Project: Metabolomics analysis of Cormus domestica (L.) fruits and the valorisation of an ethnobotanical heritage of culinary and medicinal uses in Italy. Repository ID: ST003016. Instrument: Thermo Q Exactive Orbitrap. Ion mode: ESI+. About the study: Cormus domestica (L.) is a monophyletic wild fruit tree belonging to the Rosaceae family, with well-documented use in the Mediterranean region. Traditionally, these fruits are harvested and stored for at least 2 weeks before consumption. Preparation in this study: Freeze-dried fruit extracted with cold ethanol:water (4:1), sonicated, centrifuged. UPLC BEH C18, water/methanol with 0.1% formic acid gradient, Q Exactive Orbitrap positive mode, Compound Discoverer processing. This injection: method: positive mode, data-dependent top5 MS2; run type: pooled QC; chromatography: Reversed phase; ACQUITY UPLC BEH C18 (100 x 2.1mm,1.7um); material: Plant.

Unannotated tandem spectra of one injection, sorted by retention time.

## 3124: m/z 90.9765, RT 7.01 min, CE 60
{"data": {"59.049": 19,"61.028": 100,"65.039": 39,"88.093": 18}}

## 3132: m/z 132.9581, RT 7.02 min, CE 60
{"data": {"56.942": 13,"68.982": 17,"72.937": 9,"86.993": 50,"90.948": 8,"91.024": 5,"105.003": 100,"105.070": 6,"119.019": 26,"123.014": 24}}

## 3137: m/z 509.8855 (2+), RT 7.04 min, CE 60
{"data": {"79.054": 10,"96.081": 26,"113.107": 10,"114.091": 100,"209.165": 13,"226.191": 5,"228.159": 8,"322.249": 5,"341.243": 4,"565.444": 4}}

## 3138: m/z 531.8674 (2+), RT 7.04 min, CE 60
{"data": {"114.092": 1,"132.965": 1,"531.868": 100,"1022.733": 2,"1040.746": 12,"1041.747": 3}}

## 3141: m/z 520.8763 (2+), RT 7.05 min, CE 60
{"data": {"79.054": 12,"96.081": 20,"114.091": 100,"209.165": 8,"398.788": 8,"455.329": 16,"511.872": 25,"512.372": 7,"520.876": 27,"700.510": 7}}

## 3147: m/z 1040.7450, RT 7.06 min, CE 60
{"data": {"260.181": 1,"1022.744": 1,"1040.747": 100}}

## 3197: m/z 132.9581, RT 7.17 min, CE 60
{"data": {"56.942": 10,"59.930": 4,"68.982": 15,"72.937": 9,"86.993": 47,"90.948": 8,"91.024": 4,"105.003": 100,"119.019": 24,"123.014": 21}}

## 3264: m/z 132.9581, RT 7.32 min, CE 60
{"data": {"56.942": 10,"68.982": 15,"72.937": 7,"86.993": 52,"90.948": 6,"91.024": 5,"105.003": 100,"105.070": 6,"119.019": 27,"123.014": 21}}

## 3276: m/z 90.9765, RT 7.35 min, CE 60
{"data": {"59.049": 31,"61.029": 100,"65.039": 42,"77.915": 23}}

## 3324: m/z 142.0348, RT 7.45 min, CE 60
{"data": {"56.942": 54,"64.927": 35,"72.937": 38,"86.993": 56,"100.024": 54,"105.003": 100,"113.964": 38,"118.035": 27,"128.019": 52,"131.974": 31}}

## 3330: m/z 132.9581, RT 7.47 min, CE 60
{"data": {"56.942": 9,"68.982": 15,"72.937": 7,"86.993": 46,"90.948": 6,"91.024": 5,"104.963": 4,"105.003": 100,"119.019": 25,"123.014": 21}}

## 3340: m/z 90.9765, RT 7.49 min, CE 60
{"data": {"59.049": 66,"61.028": 100,"65.039": 83,"85.040": 21}}

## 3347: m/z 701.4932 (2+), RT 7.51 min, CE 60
{"data": {"175.371": 2,"175.434": 1,"570.400": 1,"588.411": 5,"701.494": 100,"796.571": 1,"814.578": 6,"815.582": 1,"1379.999": 7,"1381.002": 3}}

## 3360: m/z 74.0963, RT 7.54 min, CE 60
{"data": {"56.050": 2,"74.097": 100}}

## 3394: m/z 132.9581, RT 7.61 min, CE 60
{"data": {"56.942": 11,"59.930": 5,"68.982": 15,"72.937": 7,"86.993": 51,"90.948": 6,"91.024": 5,"105.003": 100,"119.019": 27,"123.014": 24}}

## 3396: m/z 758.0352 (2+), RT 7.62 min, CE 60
{"data": {"189.506": 2,"588.409": 4,"701.494": 4,"758.036": 100,"814.577": 4,"909.660": 1,"927.662": 5,"928.669": 1,"1493.081": 7,"1494.088": 3}}

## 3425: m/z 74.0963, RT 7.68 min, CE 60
{"data": {"56.050": 2,"74.097": 100}}

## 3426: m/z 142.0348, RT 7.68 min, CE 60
{"data": {"56.942": 69,"64.927": 34,"72.937": 53,"86.993": 56,"90.948": 27,"100.024": 52,"105.003": 100,"113.964": 41,"118.035": 25,"128.019": 54}}

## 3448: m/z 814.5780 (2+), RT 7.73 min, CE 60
{"data": {"588.410": 10,"589.418": 3,"701.497": 3,"814.579": 100,"927.654": 3,"1040.748": 9,"1041.743": 7,"1606.175": 8,"1607.166": 13,"1608.181": 4}}

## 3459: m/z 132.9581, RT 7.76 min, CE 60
{"data": {"56.942": 11,"68.982": 17,"72.937": 9,"86.993": 53,"90.948": 7,"91.024": 5,"104.963": 5,"105.003": 100,"119.019": 26,"123.014": 21}}

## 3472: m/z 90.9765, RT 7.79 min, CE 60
{"data": {"59.049": 34,"61.028": 100,"65.039": 40}}

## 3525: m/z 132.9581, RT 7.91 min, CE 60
{"data": {"56.942": 12,"68.982": 17,"72.937": 10,"86.993": 54,"90.948": 8,"91.024": 5,"104.964": 5,"105.003": 100,"119.019": 29,"123.014": 19}}

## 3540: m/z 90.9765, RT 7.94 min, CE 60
{"data": {"59.049": 34,"61.028": 100,"62.982": 39,"65.039": 68}}

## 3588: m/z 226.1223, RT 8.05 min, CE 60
{"data": {"65.039": 4,"91.054": 100,"181.101": 3}}

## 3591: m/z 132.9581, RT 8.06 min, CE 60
{"data": {"56.942": 10,"59.930": 5,"68.982": 19,"72.937": 9,"86.993": 55,"90.948": 7,"91.024": 5,"105.003": 100,"119.019": 27,"123.014": 23}}

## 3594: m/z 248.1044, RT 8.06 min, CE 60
{"data": {"56.965": 50,"57.070": 46,"134.097": 52,"144.186": 48,"235.931": 51,"248.107": 100}}

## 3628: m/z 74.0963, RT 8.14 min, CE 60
{"data": {"56.050": 2,"74.097": 100}}

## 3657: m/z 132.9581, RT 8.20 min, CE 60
{"data": {"56.942": 10,"68.982": 19,"72.937": 8,"86.993": 56,"90.948": 6,"91.024": 5,"104.963": 4,"105.003": 100,"119.019": 27,"123.014": 20}}

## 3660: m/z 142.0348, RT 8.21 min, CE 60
{"data": {"56.942": 66,"64.927": 24,"72.937": 45,"86.993": 56,"90.948": 25,"100.024": 49,"105.003": 100,"113.964": 41,"128.019": 55,"131.974": 26}}

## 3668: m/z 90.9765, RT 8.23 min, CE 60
{"data": {"59.049": 35,"61.029": 100,"62.982": 27,"65.039": 47}}

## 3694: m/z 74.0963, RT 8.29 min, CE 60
{"data": {"56.050": 2,"74.097": 100}}

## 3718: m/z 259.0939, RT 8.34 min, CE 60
{"data": {"55.054": 97,"69.070": 59,"79.054": 54,"84.960": 95,"87.081": 54,"91.054": 61,"111.081": 58,"123.117": 54,"165.070": 100,"185.032": 90}}

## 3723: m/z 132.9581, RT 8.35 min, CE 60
{"data": {"56.942": 12,"68.982": 18,"72.937": 8,"86.993": 56,"90.948": 8,"91.024": 5,"104.963": 5,"105.003": 100,"119.019": 27,"123.014": 19}}

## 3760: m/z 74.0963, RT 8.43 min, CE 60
{"data": {"56.050": 2,"74.097": 100}}

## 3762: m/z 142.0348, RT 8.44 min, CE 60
{"data": {"56.942": 69,"64.927": 21,"72.937": 46,"86.993": 63,"90.948": 23,"100.024": 53,"105.003": 100,"113.964": 37,"118.035": 24,"128.019": 48}}

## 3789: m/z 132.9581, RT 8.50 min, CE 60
{"data": {"56.942": 12,"68.982": 18,"72.937": 8,"86.993": 55,"90.948": 6,"91.024": 5,"104.963": 5,"105.003": 100,"119.019": 29,"123.014": 20}}

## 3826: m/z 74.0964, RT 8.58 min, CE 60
{"data": {"56.050": 1,"74.097": 100}}

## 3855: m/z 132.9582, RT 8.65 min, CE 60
{"data": {"56.942": 12,"68.982": 19,"72.937": 9,"86.993": 60,"90.948": 7,"91.024": 5,"104.963": 6,"105.003": 100,"119.019": 27,"123.014": 20}}

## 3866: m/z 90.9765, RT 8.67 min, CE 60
{"data": {"59.049": 53,"61.029": 100,"62.982": 52,"65.039": 55,"75.887": 26}}

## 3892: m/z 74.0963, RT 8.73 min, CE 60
{"data": {"56.050": 1,"74.097": 100}}

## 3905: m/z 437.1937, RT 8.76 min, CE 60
{"data": {"303.121": 2,"437.194": 100}}

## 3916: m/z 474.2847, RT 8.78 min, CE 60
{"data": {"60.081": 100}}

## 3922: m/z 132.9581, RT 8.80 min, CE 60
{"data": {"56.942": 12,"68.982": 21,"72.937": 8,"86.993": 62,"90.948": 7,"91.024": 5,"104.963": 5,"105.003": 100,"119.019": 27,"123.014": 19}}

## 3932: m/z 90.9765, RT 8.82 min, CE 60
{"data": {"59.049": 43,"61.028": 100,"62.982": 48,"65.039": 70}}

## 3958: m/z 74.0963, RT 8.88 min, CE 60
{"data": {"56.050": 1,"74.097": 100}}

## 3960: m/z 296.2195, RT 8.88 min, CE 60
{"data": {"55.054": 5,"56.965": 3,"67.054": 6,"69.070": 3,"79.054": 3,"81.070": 6,"84.960": 5,"264.194": 3,"292.359": 3,"296.220": 100}}

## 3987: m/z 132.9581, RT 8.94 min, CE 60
{"data": {"56.942": 12,"68.982": 21,"72.937": 8,"86.993": 62,"90.948": 6,"91.024": 5,"104.963": 5,"105.003": 100,"119.019": 31,"123.014": 21}}

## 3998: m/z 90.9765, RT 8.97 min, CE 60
{"data": {"53.902": 28,"59.049": 80,"61.029": 94,"62.982": 100,"65.039": 77}}

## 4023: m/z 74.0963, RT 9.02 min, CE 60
{"data": {"56.050": 1,"74.097": 100}}

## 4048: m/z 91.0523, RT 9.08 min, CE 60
{"data": {"59.049": 10,"65.039": 13,"91.054": 100}}

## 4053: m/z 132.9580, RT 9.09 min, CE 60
{"data": {"56.942": 10,"68.982": 22,"72.937": 7,"86.993": 65,"90.948": 6,"91.024": 6,"104.963": 4,"105.003": 100,"119.019": 29,"123.014": 18}}

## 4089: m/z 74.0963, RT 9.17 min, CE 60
{"data": {"56.050": 1,"74.097": 100}}

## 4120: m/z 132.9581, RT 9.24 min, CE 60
{"data": {"56.942": 9,"68.982": 23,"72.937": 6,"86.993": 63,"90.948": 4,"91.024": 5,"104.964": 4,"105.003": 100,"119.019": 29,"123.014": 19}}

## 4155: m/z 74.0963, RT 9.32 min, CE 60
{"data": {"56.050": 1,"74.097": 100}}

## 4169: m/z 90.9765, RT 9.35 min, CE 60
{"data": {"59.049": 56,"61.029": 95,"62.982": 100,"65.039": 95,"72.056": 29,"75.066": 26}}

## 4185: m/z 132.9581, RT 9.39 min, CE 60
{"data": {"56.942": 9,"68.982": 24,"72.937": 6,"86.993": 66,"90.948": 4,"91.024": 5,"104.964": 4,"105.003": 100,"119.019": 28,"123.014": 20}}

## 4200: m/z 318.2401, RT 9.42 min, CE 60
{"data": {"91.054": 7,"105.933": 2,"118.999": 2,"220.810": 3,"318.241": 100}}

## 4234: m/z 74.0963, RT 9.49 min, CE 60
{"data": {"56.050": 1,"74.097": 100}}

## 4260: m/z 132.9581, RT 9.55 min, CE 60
{"data": {"56.942": 8,"68.982": 22,"72.937": 5,"86.993": 62,"90.948": 5,"91.024": 5,"104.964": 3,"105.003": 100,"119.019": 30,"123.014": 20}}

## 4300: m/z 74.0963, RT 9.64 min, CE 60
{"data": {"56.050": 1,"74.097": 100}}

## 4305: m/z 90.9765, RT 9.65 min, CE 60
{"data": {"59.049": 67,"61.029": 97,"62.982": 100,"65.039": 56}}

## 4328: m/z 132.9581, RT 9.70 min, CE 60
{"data": {"56.942": 5,"68.982": 22,"72.937": 4,"86.993": 64,"90.948": 3,"91.024": 6,"101.008": 4,"105.003": 100,"119.019": 30,"123.014": 20}}

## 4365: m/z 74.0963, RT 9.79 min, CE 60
{"data": {"56.050": 1,"74.097": 100}}

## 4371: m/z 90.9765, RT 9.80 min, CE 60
{"data": {"59.049": 91,"61.028": 100,"62.982": 77,"65.039": 62}}

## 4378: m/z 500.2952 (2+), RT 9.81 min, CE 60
{"data": {"89.059": 4,"91.461": 3,"111.042": 1,"155.069": 1,"377.194": 2,"500.296": 100,"553.298": 1,"836.946": 1,"977.603": 9,"978.602": 2}}

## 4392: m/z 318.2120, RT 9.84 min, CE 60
{"data": {"57.070": 3,"58.065": 3,"60.045": 6,"60.081": 3,"116.031": 3,"150.951": 4,"277.945": 4,"283.733": 4,"291.894": 4,"318.212": 100}}

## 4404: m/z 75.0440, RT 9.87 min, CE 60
{"data": {"74.988": 1,"75.044": 100,"75.100": 44}}

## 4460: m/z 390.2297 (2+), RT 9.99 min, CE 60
{"data": {"111.042": 4,"155.068": 4,"171.062": 3,"390.230": 12,"757.472": 100,"758.475": 15}}

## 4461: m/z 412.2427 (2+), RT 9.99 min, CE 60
{"data": {"89.056": 4,"91.461": 4,"111.042": 5,"127.036": 3,"155.068": 3,"199.095": 4,"412.244": 48,"801.498": 100,"802.503": 13}}

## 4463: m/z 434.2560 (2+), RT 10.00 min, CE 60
{"data": {"89.060": 3,"91.463": 2,"93.948": 3,"111.042": 3,"121.065": 3,"155.068": 3,"243.121": 3,"434.257": 100,"845.524": 77,"846.529": 11}}

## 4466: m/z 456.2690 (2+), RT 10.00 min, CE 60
{"data": {"89.060": 3,"98.840": 2,"111.042": 3,"121.065": 2,"155.068": 2,"199.094": 2,"375.199": 2,"456.270": 100,"889.550": 40,"890.553": 8}}

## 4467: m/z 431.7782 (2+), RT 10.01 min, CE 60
{"data": {"89.060": 25,"121.065": 13,"525.289": 11,"569.316": 10,"669.419": 9,"713.445": 14,"733.399": 100,"734.403": 14,"801.495": 9,"845.524": 45}}

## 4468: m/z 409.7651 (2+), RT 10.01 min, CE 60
{"data": {"57.070": 91,"89.060": 15,"121.065": 6,"481.261": 7,"525.287": 6,"669.420": 10,"689.373": 100,"690.375": 10,"801.498": 77,"802.504": 12}}

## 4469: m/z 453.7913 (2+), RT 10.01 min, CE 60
{"data": {"89.060": 41,"121.065": 16,"133.086": 12,"525.288": 12,"569.315": 16,"713.445": 16,"757.472": 16,"777.425": 100,"845.520": 18,"889.550": 34}}

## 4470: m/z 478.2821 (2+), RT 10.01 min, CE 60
{"data": {"89.060": 2,"111.042": 2,"119.570": 2,"121.065": 2,"155.068": 2,"199.094": 2,"243.121": 2,"478.283": 100,"933.576": 23,"934.580": 5}}

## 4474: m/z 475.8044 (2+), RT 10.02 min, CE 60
{"data": {"89.060": 42,"121.065": 20,"133.086": 20,"569.315": 22,"613.343": 21,"757.473": 20,"801.499": 18,"821.451": 100,"889.553": 16,"933.579": 19}}

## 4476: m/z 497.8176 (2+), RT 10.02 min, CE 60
{"data": {"89.060": 72,"121.065": 31,"133.086": 24,"613.344": 31,"657.367": 25,"701.395": 19,"801.499": 24,"845.525": 28,"865.478": 100,"933.586": 22}}

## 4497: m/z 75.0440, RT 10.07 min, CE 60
{"data": {"74.988": 1,"75.044": 100,"75.100": 31}}

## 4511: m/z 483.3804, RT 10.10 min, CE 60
{"data": {"53.706": 3,"53.709": 3,"120.844": 1,"483.382": 100}}

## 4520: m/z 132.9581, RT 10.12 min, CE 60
{"data": {"56.942": 7,"68.982": 22,"72.937": 4,"86.993": 64,"90.948": 3,"91.024": 5,"101.009": 4,"105.003": 100,"119.019": 29,"123.014": 18}}

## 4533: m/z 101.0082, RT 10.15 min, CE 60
{"data": {"55.054": 6,"59.049": 100,"69.070": 22}}

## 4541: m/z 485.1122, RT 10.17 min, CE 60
{"data": {"53.899": 2,"53.901": 3,"59.049": 1,"81.031": 1,"91.054": 3,"160.955": 2,"370.840": 2,"413.166": 2,"443.750": 2,"485.113": 100}}

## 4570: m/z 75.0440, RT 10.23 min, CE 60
{"data": {"74.988": 1,"75.044": 100,"75.100": 35}}

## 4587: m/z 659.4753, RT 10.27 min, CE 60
{"data": {"164.867": 1,"188.798": 1,"205.069": 2,"659.476": 100}}

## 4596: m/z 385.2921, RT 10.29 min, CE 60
{"data": {"217.105": 1,"324.326": 1,"385.293": 100}}

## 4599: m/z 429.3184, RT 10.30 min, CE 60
{"data": {"107.329": 2,"429.319": 100}}

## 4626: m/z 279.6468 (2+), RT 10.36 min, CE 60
{"data": {"56.965": 86,"67.054": 52,"81.070": 40,"86.096": 80,"104.107": 92,"125.000": 36,"138.530": 98,"154.942": 42,"157.538": 100,"184.074": 65}}

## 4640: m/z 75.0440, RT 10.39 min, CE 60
{"data": {"74.988": 1,"75.044": 100,"75.100": 32}}

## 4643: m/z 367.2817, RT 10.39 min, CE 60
{"data": {"56.965": 1,"67.054": 2,"69.070": 2,"81.070": 2,"90.977": 2,"91.054": 3,"93.070": 1,"95.086": 1,"230.844": 1,"367.283": 100}}

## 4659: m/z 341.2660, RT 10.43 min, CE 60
{"data": {"60.081": 1,"67.054": 1,"90.977": 1,"341.267": 100}}

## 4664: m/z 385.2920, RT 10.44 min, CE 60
{"data": {"90.976": 1,"385.293": 100}}

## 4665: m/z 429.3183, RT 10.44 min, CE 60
{"data": {"56.965": 1,"84.960": 1,"429.319": 100}}

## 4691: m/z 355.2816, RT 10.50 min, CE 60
{"data": {"88.820": 2,"355.282": 100}}

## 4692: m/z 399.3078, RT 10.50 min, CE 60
{"data": {"99.826": 1,"399.309": 100}}

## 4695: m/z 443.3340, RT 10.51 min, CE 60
{"data": {"261.131": 1,"443.335": 100}}

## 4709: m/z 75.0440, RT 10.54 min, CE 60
{"data": {"74.988": 1,"75.044": 100,"75.100": 24}}

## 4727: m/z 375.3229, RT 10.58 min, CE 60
{"data": {"69.070": 1,"93.830": 1,"375.324": 100}}

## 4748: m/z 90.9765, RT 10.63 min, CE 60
{"data": {"59.049": 100,"61.028": 32,"62.982": 71,"65.039": 30}}

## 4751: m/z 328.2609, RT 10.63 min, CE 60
{"data": {"92.889": 6,"129.891": 7,"328.263": 100}}

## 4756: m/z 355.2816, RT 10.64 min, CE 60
{"data": {"57.070": 1,"67.054": 2,"69.070": 1,"81.070": 1,"90.977": 1,"95.085": 1,"109.101": 1,"355.282": 100}}
